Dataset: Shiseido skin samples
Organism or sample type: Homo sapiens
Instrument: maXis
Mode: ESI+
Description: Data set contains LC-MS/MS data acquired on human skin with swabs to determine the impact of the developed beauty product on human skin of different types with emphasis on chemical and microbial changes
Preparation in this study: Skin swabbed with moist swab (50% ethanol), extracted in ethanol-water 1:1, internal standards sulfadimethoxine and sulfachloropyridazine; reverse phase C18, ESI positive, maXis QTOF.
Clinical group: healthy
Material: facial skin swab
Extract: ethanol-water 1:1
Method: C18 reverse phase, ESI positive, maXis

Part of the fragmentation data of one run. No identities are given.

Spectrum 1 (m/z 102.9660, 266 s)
- MZ 84.959 INT 100
- MZ 88.021 INT 22

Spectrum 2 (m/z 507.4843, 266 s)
- MZ 498.490 INT 100
- MZ 451.493 INT 29
- MZ 191.127 INT 14
- MZ 256.950 INT 14
- MZ 321.165 INT 12
- MZ 95.009 INT 12
- MZ 133.084 INT 12
- MZ 419.375 INT 11
- MZ 283.207 INT 11
- MZ 343.190 INT 10
- MZ 490.809 INT 10
- MZ 505.484 INT 10
- MZ 177.107 INT 9
- MZ 465.831 INT 9
- MZ 420.097 INT 9
- MZ 277.100 INT 8
- MZ 331.044 INT 8
- MZ 289.915 INT 8
- MZ 410.867 INT 8
- MZ 307.240 INT 7
- MZ 327.804 INT 7
- MZ 210.913 INT 7
- MZ 229.924 INT 7
- MZ 297.922 INT 7
- MZ 381.229 INT 7
- MZ 490.933 INT 7
- MZ 470.794 INT 7
- MZ 488.793 INT 7

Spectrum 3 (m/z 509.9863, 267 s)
- MZ 507.499 INT 100
- MZ 103.074 INT 40
- MZ 498.986 INT 25
- MZ 177.108 INT 14
- MZ 498.520 INT 14
- MZ 262.142 INT 14
- MZ 147.098 INT 13
- MZ 168.985 INT 12
- MZ 498.491 INT 12
- MZ 442.489 INT 11
- MZ 489.409 INT 11
- MZ 490.268 INT 11
- MZ 351.858 INT 10
- MZ 183.133 INT 10
- MZ 288.353 INT 9
- MZ 431.958 INT 9
- MZ 453.944 INT 9
- MZ 508.003 INT 9
- MZ 489.502 INT 9
- MZ 392.378 INT 8
- MZ 495.169 INT 8
- MZ 455.810 INT 8
- MZ 340.982 INT 8
- MZ 165.110 INT 8
- MZ 251.071 INT 8
- MZ 310.989 INT 8
- MZ 243.064 INT 8
- MZ 406.686 INT 8

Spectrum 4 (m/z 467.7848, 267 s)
- MZ 147.101 INT 100
- MZ 307.165 INT 87
- MZ 413.304 INT 77
- MZ 343.840 INT 75
- MZ 181.107 INT 68
- MZ 355.237 INT 68
- MZ 251.129 INT 66
- MZ 101.057 INT 63
- MZ 275.157 INT 63
- MZ 395.268 INT 60
- MZ 321.175 INT 60
- MZ 337.906 INT 60
- MZ 459.824 INT 59
- MZ 221.061 INT 58
- MZ 446.901 INT 58
- MZ 411.811 INT 57
- MZ 451.178 INT 56
- MZ 409.909 INT 52
- MZ 465.872 INT 50
- MZ 252.182 INT 48
- MZ 373.172 INT 48
- MZ 447.852 INT 48
- MZ 315.855 INT 47
- MZ 296.840 INT 46
- MZ 381.197 INT 46
- MZ 281.189 INT 46
- MZ 437.937 INT 45
- MZ 429.269 INT 44

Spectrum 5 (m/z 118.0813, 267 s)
- MZ 118.086 INT 100
- MZ 118.029 INT 6
- MZ 118.145 INT 4

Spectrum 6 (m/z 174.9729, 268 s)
- MZ 174.974 INT 100
- MZ 156.958 INT 17
- MZ 164.955 INT 15
- MZ 99.116 INT 15

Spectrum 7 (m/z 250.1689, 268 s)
- MZ 209.948 INT 100
- MZ 212.103 INT 87
- MZ 211.949 INT 80
- MZ 190.009 INT 78
- MZ 247.084 INT 75
- MZ 181.041 INT 64
- MZ 232.998 INT 61
- MZ 213.000 INT 59
- MZ 177.911 INT 27

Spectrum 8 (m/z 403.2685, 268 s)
- MZ 270.241 INT 100
- MZ 271.248 INT 16
- MZ 393.401 INT 7
- MZ 261.927 INT 6
- MZ 370.174 INT 5
- MZ 115.043 INT 5
- MZ 395.246 INT 5
- MZ 348.867 INT 4
- MZ 296.841 INT 4
- MZ 222.967 INT 4
- MZ 386.224 INT 4
- MZ 386.269 INT 4
- MZ 204.118 INT 3
- MZ 194.909 INT 3
- MZ 349.219 INT 3
- MZ 226.222 INT 3
- MZ 400.003 INT 3
- MZ 229.094 INT 2
- MZ 387.240 INT 2
- MZ 295.006 INT 2

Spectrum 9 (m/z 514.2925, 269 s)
- MZ 389.847 INT 100
- MZ 134.093 INT 99
- MZ 396.773 INT 98
- MZ 295.149 INT 95
- MZ 432.822 INT 95
- MZ 162.107 INT 90
- MZ 438.171 INT 85
- MZ 149.099 INT 83
- MZ 103.077 INT 83
- MZ 427.883 INT 78
- MZ 213.137 INT 76
- MZ 380.046 INT 75
- MZ 477.825 INT 75
- MZ 305.126 INT 69
- MZ 511.290 INT 69
- MZ 512.326 INT 67
- MZ 379.235 INT 64
- MZ 459.903 INT 61
- MZ 199.094 INT 60
- MZ 329.125 INT 60
- MZ 494.230 INT 60
- MZ 351.862 INT 58
- MZ 359.820 INT 56
- MZ 85.027 INT 53
- MZ 303.138 INT 52
- MZ 177.113 INT 46
- MZ 273.876 INT 46
- MZ 209.137 INT 45

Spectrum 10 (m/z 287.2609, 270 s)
- MZ 226.216 INT 100
- MZ 270.241 INT 18
- MZ 227.218 INT 11
- MZ 226.266 INT 3
- MZ 271.174 INT 2
- MZ 263.003 INT 2
- MZ 271.248 INT 2

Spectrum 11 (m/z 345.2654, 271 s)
- MZ 226.216 INT 100
- MZ 227.219 INT 12

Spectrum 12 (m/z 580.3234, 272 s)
- MZ 577.874 INT 100
- MZ 577.338 INT 93
- MZ 312.893 INT 59
- MZ 108.071 INT 55
- MZ 207.099 INT 55
- MZ 209.118 INT 54
- MZ 460.833 INT 54
- MZ 459.265 INT 50
- MZ 495.160 INT 45
- MZ 103.078 INT 44
- MZ 527.510 INT 43
- MZ 264.087 INT 42
- MZ 189.108 INT 42
- MZ 521.311 INT 42
- MZ 292.914 INT 39
- MZ 323.168 INT 39
- MZ 461.255 INT 38
- MZ 324.065 INT 38
- MZ 202.100 INT 36
- MZ 453.309 INT 36
- MZ 574.536 INT 36
- MZ 175.097 INT 35
- MZ 209.011 INT 35
- MZ 249.200 INT 34
- MZ 327.214 INT 34
- MZ 447.007 INT 33
- MZ 360.364 INT 33
- MZ 133.084 INT 32

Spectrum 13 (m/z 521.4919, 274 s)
- MZ 507.496 INT 100
- MZ 451.493 INT 71
- MZ 498.506 INT 68
- MZ 330.988 INT 49
- MZ 334.809 INT 42
- MZ 400.389 INT 34
- MZ 270.918 INT 34
- MZ 437.845 INT 34
- MZ 499.941 INT 34
- MZ 238.090 INT 33
- MZ 480.993 INT 33
- MZ 474.954 INT 31
- MZ 404.943 INT 31
- MZ 416.878 INT 30
- MZ 147.105 INT 30
- MZ 505.362 INT 30
- MZ 433.930 INT 30
- MZ 203.138 INT 29
- MZ 498.690 INT 29
- MZ 321.952 INT 28
- MZ 167.102 INT 27
- MZ 495.207 INT 27
- MZ 469.334 INT 26
- MZ 519.966 INT 26
- MZ 267.098 INT 25
- MZ 454.924 INT 25
- MZ 312.974 INT 24
- MZ 428.837 INT 23

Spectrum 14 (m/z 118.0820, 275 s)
- MZ 100.074 INT 100

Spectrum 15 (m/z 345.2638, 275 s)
- MZ 226.216 INT 100
- MZ 227.219 INT 13
- MZ 146.084 INT 4
- MZ 269.915 INT 3
- MZ 338.882 INT 3
- MZ 231.118 INT 3
- MZ 343.053 INT 3
- MZ 163.037 INT 3
- MZ 113.041 INT 3
- MZ 271.100 INT 3
- MZ 329.207 INT 3
- MZ 285.108 INT 2

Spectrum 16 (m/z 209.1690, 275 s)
- MZ 158.092 INT 100
- MZ 190.108 INT 70
- MZ 114.104 INT 52
- MZ 150.074 INT 48
- MZ 144.110 INT 47
- MZ 149.058 INT 47
- MZ 172.099 INT 42
- MZ 128.074 INT 41
- MZ 191.110 INT 38
- MZ 127.105 INT 34
- MZ 203.108 INT 8

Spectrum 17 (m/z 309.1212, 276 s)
- MZ 300.893 INT 100
- MZ 307.196 INT 84
- MZ 299.990 INT 81
- MZ 251.125 INT 80
- MZ 263.897 INT 72
- MZ 307.259 INT 61
- MZ 247.159 INT 60
- MZ 292.915 INT 45
- MZ 214.920 INT 31
- MZ 222.853 INT 22

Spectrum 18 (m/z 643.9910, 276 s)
- MZ 534.773 INT 100
- MZ 406.806 INT 92
- MZ 634.363 INT 90
- MZ 577.482 INT 82
- MZ 503.110 INT 81
- MZ 346.899 INT 76
- MZ 642.044 INT 76
- MZ 445.267 INT 75
- MZ 215.128 INT 72
- MZ 131.107 INT 68
- MZ 642.435 INT 63
- MZ 161.002 INT 61
- MZ 187.135 INT 59
- MZ 165.098 INT 59
- MZ 295.185 INT 59
- MZ 628.750 INT 59
- MZ 386.075 INT 58
- MZ 611.285 INT 58
- MZ 598.151 INT 56
- MZ 574.871 INT 55
- MZ 610.043 INT 55
- MZ 409.185 INT 54
- MZ 623.025 INT 54
- MZ 598.790 INT 54
- MZ 641.212 INT 54
- MZ 354.239 INT 53
- MZ 461.010 INT 53
- MZ 259.102 INT 52

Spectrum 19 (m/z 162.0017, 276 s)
- MZ 84.959 INT 100
- MZ 121.983 INT 97
- MZ 138.989 INT 71
- MZ 121.102 INT 62
- MZ 144.009 INT 58
- MZ 119.995 INT 54

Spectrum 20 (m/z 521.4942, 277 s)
- MZ 507.496 INT 100
- MZ 498.497 INT 62
- MZ 103.076 INT 58
- MZ 499.007 INT 56
- MZ 519.248 INT 48
- MZ 447.701 INT 48
- MZ 334.928 INT 46
- MZ 150.967 INT 46
- MZ 404.489 INT 44
- MZ 101.057 INT 43
- MZ 227.123 INT 43
- MZ 275.146 INT 43
- MZ 391.034 INT 43
- MZ 513.022 INT 41
- MZ 254.109 INT 39
- MZ 447.799 INT 34
- MZ 450.770 INT 33
- MZ 363.242 INT 33
- MZ 175.986 INT 32
- MZ 433.945 INT 32
- MZ 253.133 INT 30
- MZ 417.160 INT 30
- MZ 505.287 INT 30
- MZ 221.140 INT 30
- MZ 306.145 INT 30
- MZ 387.172 INT 30
- MZ 381.350 INT 30
- MZ 318.847 INT 28

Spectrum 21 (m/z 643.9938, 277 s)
- MZ 498.298 INT 100
- MZ 547.814 INT 98
- MZ 232.131 INT 93
- MZ 89.057 INT 88
- MZ 221.036 INT 86
- MZ 468.833 INT 86
- MZ 551.594 INT 86
- MZ 397.182 INT 83
- MZ 201.114 INT 82
- MZ 522.354 INT 80
- MZ 241.056 INT 78
- MZ 139.051 INT 76
- MZ 459.321 INT 75
- MZ 225.867 INT 74
- MZ 540.762 INT 74
- MZ 493.309 INT 72
- MZ 445.149 INT 68
- MZ 625.326 INT 68
- MZ 306.215 INT 66
- MZ 126.064 INT 65
- MZ 525.201 INT 65
- MZ 393.061 INT 62
- MZ 625.720 INT 62
- MZ 167.068 INT 62
- MZ 365.312 INT 62
- MZ 484.790 INT 60
- MZ 525.268 INT 60
- MZ 288.000 INT 59

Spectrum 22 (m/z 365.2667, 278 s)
- MZ 307.270 INT 100
- MZ 240.229 INT 84
- MZ 262.213 INT 32
- MZ 334.977 INT 30
- MZ 292.324 INT 26
- MZ 107.046 INT 24
- MZ 344.143 INT 23
- MZ 123.040 INT 21
- MZ 325.997 INT 21
- MZ 303.924 INT 21
- MZ 265.880 INT 19
- MZ 171.103 INT 18
- MZ 127.055 INT 17
- MZ 285.094 INT 17
- MZ 321.279 INT 16
- MZ 126.050 INT 14
- MZ 165.048 INT 13
- MZ 359.384 INT 10
- MZ 309.835 INT 6
- MZ 263.232 INT 4

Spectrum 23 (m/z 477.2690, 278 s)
- MZ 147.100 INT 100
- MZ 474.770 INT 62
- MZ 475.318 INT 62
- MZ 187.110 INT 58
- MZ 103.075 INT 55
- MZ 135.103 INT 47
- MZ 177.112 INT 46
- MZ 388.928 INT 44
- MZ 404.468 INT 43
- MZ 281.881 INT 42
- MZ 215.089 INT 41
- MZ 249.164 INT 40
- MZ 231.140 INT 39
- MZ 355.236 INT 37
- MZ 299.203 INT 36
- MZ 180.103 INT 33
- MZ 228.146 INT 33
- MZ 88.044 INT 32
- MZ 227.146 INT 32
- MZ 103.095 INT 31
- MZ 370.178 INT 31
- MZ 151.063 INT 29
- MZ 250.023 INT 29
- MZ 433.211 INT 29
- MZ 399.195 INT 28
- MZ 133.080 INT 26
- MZ 173.113 INT 25
- MZ 475.223 INT 25

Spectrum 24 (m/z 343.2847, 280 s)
- MZ 240.231 INT 100
- MZ 241.234 INT 14

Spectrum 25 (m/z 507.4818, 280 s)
- MZ 117.091 INT 100
- MZ 103.074 INT 41
- MZ 147.106 INT 37
- MZ 177.106 INT 34
- MZ 163.062 INT 31
- MZ 173.116 INT 31
- MZ 274.083 INT 31
- MZ 499.010 INT 31
- MZ 343.818 INT 30
- MZ 451.503 INT 30
- MZ 223.155 INT 29
- MZ 89.060 INT 28
- MZ 264.854 INT 27
- MZ 498.483 INT 26
- MZ 205.146 INT 25
- MZ 131.072 INT 25
- MZ 406.855 INT 25
- MZ 249.099 INT 24
- MZ 443.420 INT 24
- MZ 324.936 INT 24
- MZ 375.780 INT 23
- MZ 333.924 INT 22
- MZ 263.913 INT 22
- MZ 131.103 INT 22
- MZ 505.734 INT 22
- MZ 449.987 INT 21
- MZ 347.868 INT 21
- MZ 391.044 INT 21

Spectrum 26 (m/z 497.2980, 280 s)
- MZ 103.073 INT 100
- MZ 343.880 INT 67
- MZ 384.868 INT 57
- MZ 455.275 INT 54
- MZ 117.090 INT 50
- MZ 368.760 INT 45
- MZ 210.054 INT 44
- MZ 494.252 INT 44
- MZ 164.089 INT 44
- MZ 147.097 INT 41
- MZ 209.140 INT 41
- MZ 299.956 INT 41
- MZ 408.871 INT 41
- MZ 236.112 INT 39
- MZ 161.116 INT 38
- MZ 290.133 INT 38
- MZ 277.010 INT 37
- MZ 358.123 INT 37
- MZ 425.440 INT 37
- MZ 260.074 INT 36
- MZ 451.898 INT 36
- MZ 390.858 INT 35
- MZ 205.142 INT 35
- MZ 235.168 INT 33
- MZ 283.161 INT 32
- MZ 355.239 INT 31
- MZ 410.183 INT 31
- MZ 324.880 INT 30

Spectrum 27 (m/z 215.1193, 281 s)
- MZ 105.054 INT 100
- MZ 215.122 INT 30
- MZ 106.057 INT 14
- MZ 105.121 INT 14
- MZ 202.949 INT 13
- MZ 211.954 INT 13
- MZ 198.966 INT 12
- MZ 123.063 INT 11
- MZ 202.123 INT 7
- MZ 192.948 INT 7

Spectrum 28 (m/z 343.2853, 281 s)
- MZ 240.233 INT 100
- MZ 241.233 INT 21
- MZ 226.219 INT 18
- MZ 287.882 INT 9
- MZ 277.915 INT 6
- MZ 170.009 INT 6
- MZ 280.865 INT 6
- MZ 341.239 INT 6
- MZ 324.936 INT 6
- MZ 326.913 INT 6
- MZ 272.135 INT 5
- MZ 327.297 INT 5
- MZ 320.030 INT 3
- MZ 320.961 INT 3
- MZ 319.092 INT 3

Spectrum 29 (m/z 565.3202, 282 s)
- MZ 563.366 INT 100
- MZ 161.118 INT 70
- MZ 562.852 INT 66
- MZ 334.859 INT 42
- MZ 148.103 INT 41
- MZ 232.147 INT 39
- MZ 103.079 INT 38
- MZ 133.081 INT 38
- MZ 235.151 INT 34
- MZ 526.115 INT 33
- MZ 394.305 INT 32
- MZ 87.079 INT 29
- MZ 562.335 INT 29
- MZ 188.171 INT 28
- MZ 428.881 INT 27
- MZ 490.303 INT 27
- MZ 349.142 INT 26
- MZ 177.112 INT 25
- MZ 233.130 INT 25
- MZ 219.099 INT 25
- MZ 398.291 INT 25
- MZ 319.176 INT 24
- MZ 117.085 INT 24
- MZ 388.210 INT 24
- MZ 99.044 INT 23
- MZ 105.081 INT 23
- MZ 473.813 INT 23
- MZ 335.084 INT 23

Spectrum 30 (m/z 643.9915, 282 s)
- MZ 103.076 INT 100
- MZ 147.101 INT 80
- MZ 161.116 INT 56
- MZ 480.231 INT 44
- MZ 185.116 INT 43
- MZ 117.085 INT 35
- MZ 133.084 INT 33
- MZ 403.208 INT 33
- MZ 224.130 INT 32
- MZ 135.103 INT 31
- MZ 246.140 INT 30
- MZ 221.146 INT 30
- MZ 251.201 INT 29
- MZ 205.131 INT 28
- MZ 321.169 INT 27
- MZ 425.190 INT 26
- MZ 574.923 INT 26
- MZ 206.142 INT 26
- MZ 551.757 INT 26
- MZ 195.113 INT 25
- MZ 202.113 INT 25
- MZ 492.805 INT 25
- MZ 609.371 INT 25
- MZ 261.146 INT 24
- MZ 261.175 INT 24
- MZ 361.213 INT 24
- MZ 642.466 INT 24
- MZ 642.006 INT 23
